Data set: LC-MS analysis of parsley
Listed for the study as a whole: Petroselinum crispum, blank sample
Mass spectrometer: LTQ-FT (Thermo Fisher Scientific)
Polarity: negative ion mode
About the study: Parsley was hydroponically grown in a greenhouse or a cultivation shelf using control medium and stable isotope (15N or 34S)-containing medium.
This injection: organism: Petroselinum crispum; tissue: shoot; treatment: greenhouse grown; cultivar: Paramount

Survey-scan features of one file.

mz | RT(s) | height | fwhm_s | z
782.415 | 4964 | 2.6e4 | 58 | 1
693.385 | 4964 | 2.2e4 | 36 | 1
861.474 | 4964 | 1.7e4 | 27 | 1
655.369 | 4970 | 4.6e4 | 21 | 1
863.493 | 4986 | 6.2e4 | 25 | 1
885.472 | 4990 | 2.5e4 | 20 | 1
453.225 | 4990 | 2.4e4 | 35 | 1
449.254 | 4990 | 2.4e4 | 25 | 1
917.522 | 4990 | 2.2e4 | 24 | 1
469.200 | 4990 | 2.0e4 | 30 | 1
901.448 | 4990 | 1.7e4 | 25 | -
285.207 | 4990 | 1.6e4 | 30 | 1
371.222 | 5000 | 6.5e4 | 24 | 1
417.229 | 5000 | 1.9e4 | 19 | -
385.203 | 5000 | 9.4e3 | 24 | -
370.215 | 5005 | 3.1e4 | 29 | -
884.528 | 5005 | 2.4e4 | 29 | -
905.561 | 5014 | 9.0e4 | 24 | 1
255.233 | 5014 | 6.4e4 | 29 | 1
339.254 | 5014 | 2.1e4 | 24 | 1
520.265 | 5014 | 1.2e4 | 24 | -
533.181 | 5019 | 2.2e4 | 19 | 1
649.140 | 5023 | 1.2e5 | 14 | 1
650.144 | 5023 | 3.9e4 | 24 | -
535.311 | 5023 | 1.5e4 | 25 | -
552.204 | 5023 | 9.5e3 | 29 | -
861.471 | 5033 | 1.4e4 | 27 | 1
709.378 | 5033 | 1.2e4 | 31 | 1
373.238 | 5068 | 1.8e4 | 24 | 1
478.294 | 5068 | 1.8e4 | 28 | 1
293.212 | 5083 | 1.1e4 | 24 | 1
741.406 | 5088 | 5.7e4 | 24 | 1
695.401 | 5088 | 5.1e4 | 28 | 1
340.204 | 5088 | 1.1e4 | 37 | 1
540.331 | 5100 | 3.1e4 | 30 | 1
841.458 | 5109 | 1.7e4 | 27 | 1
887.463 | 5119 | 2.0e4 | 37 | 1
802.559 | 5119 | 1.9e4 | 1058 | -
841.496 | 5135 | 4.8e4 | 29 | 1
795.489 | 5135 | 3.3e4 | 53 | 1
693.385 | 5152 | 9.9e3 | 24 | 1
757.401 | 5152 | 9.6e3 | 24 | 1
478.294 | 5160 | 6.0e4 | 42 | 1
875.462 | 5160 | 1.4e4 | 29 | 1
773.432 | 5163 | 6.9e4 | 29 | 1
695.402 | 5163 | 3.7e4 | 37 | 1
561.328 | 5176 | 1.2e5 | 27 | 1
515.322 | 5176 | 3.3e4 | 22 | 1
674.404 | 5176 | 2.8e4 | 22 | 1
743.422 | 5176 | 1.4e4 | 34 | 1
279.233 | 5181 | 1.5e4 | 27 | 1
681.385 | 5190 | 5.9e4 | 22 | 1
881.450 | 5194 | 9.4e3 | 59 | -
671.363 | 5203 | 2.0e4 | 29 | 1
875.464 | 5203 | 1.2e4 | 33 | 1
723.431 | 5203 | 1.1e4 | 38 | 1
520.268 | 5208 | 2.8e4 | 53 | 1
769.438 | 5208 | 1.0e4 | 47 | 1
624.293 | 5218 | 1.2e4 | 39 | -
722.411 | 5218 | 1.1e4 | 34 | -
480.309 | 5223 | 1.4e5 | 34 | 1
1035.662 | 5223 | 8.2e4 | 29 | 1
608.317 | 5223 | 1.6e4 | 34 | 1
530.302 | 5223 | 1.5e4 | 39 | 1
557.322 | 5223 | 1.4e4 | 34 | 1
255.233 | 5223 | 9.7e3 | 39 | -
649.140 | 5233 | 8.8e4 | 20 | 1
1144.471 | 5233 | 2.3e4 | 24 | 1
862.422 | 5248 | 2.3e4 | 38 | 1
269.082 | 5252 | 1.6e4 | 29 | 1
561.328 | 5257 | 1.8e4 | 24 | 1
781.437 | 5257 | 1.2e4 | 24 | -
566.346 | 5271 | 6.7e4 | 31 | 1
580.325 | 5280 | 2.1e4 | 32 | 1
605.151 | 5287 | 1.4e5 | 25 | 1
649.140 | 5287 | 7.8e4 | 22 | 1
739.390 | 5298 | 2.2e4 | 25 | 1
175.025 | 5312 | 1.3e4 | 23 | -
453.169 | 5312 | 1.1e4 | 23 | 1
630.961 | 5320 | 1.7e4 | 224 | -
504.310 | 5320 | 9.6e3 | 27 | 1
521.219 | 5325 | 1.2e4 | 23 | 1
721.423 | 5332 | 1.2e4 | 30 | 1
649.140 | 5363 | 9.3e4 | 18 | 1
685.379 | 5363 | 6.4e4 | 26 | 1
639.375 | 5363 | 9.6e3 | 26 | 1
459.275 | 5377 | 3.0e4 | 32 | 1
785.433 | 5377 | 2.8e4 | 79 | 1
762.456 | 5377 | 1.4e4 | 28 | 1
566.346 | 5391 | 9.8e4 | 46 | 1
506.326 | 5391 | 1.5e4 | 46 | 1
823.357 | 5395 | 1.5e4 | 22 | 1
649.141 | 5414 | 7.6e4 | 18 | 1
674.404 | 5422 | 2.5e4 | 29 | 1
537.328 | 5425 | 2.7e4 | 26 | 1
380.977 | 5425 | 1.6e4 | 100 | 1
459.275 | 5430 | 2.6e4 | 30 | 1
483.273 | 5438 | 3.0e4 | 180 | -
593.274 | 5441 | 1.1e4 | 80 | 1
947.521 | 5452 | 1.7e4 | 63 | 1
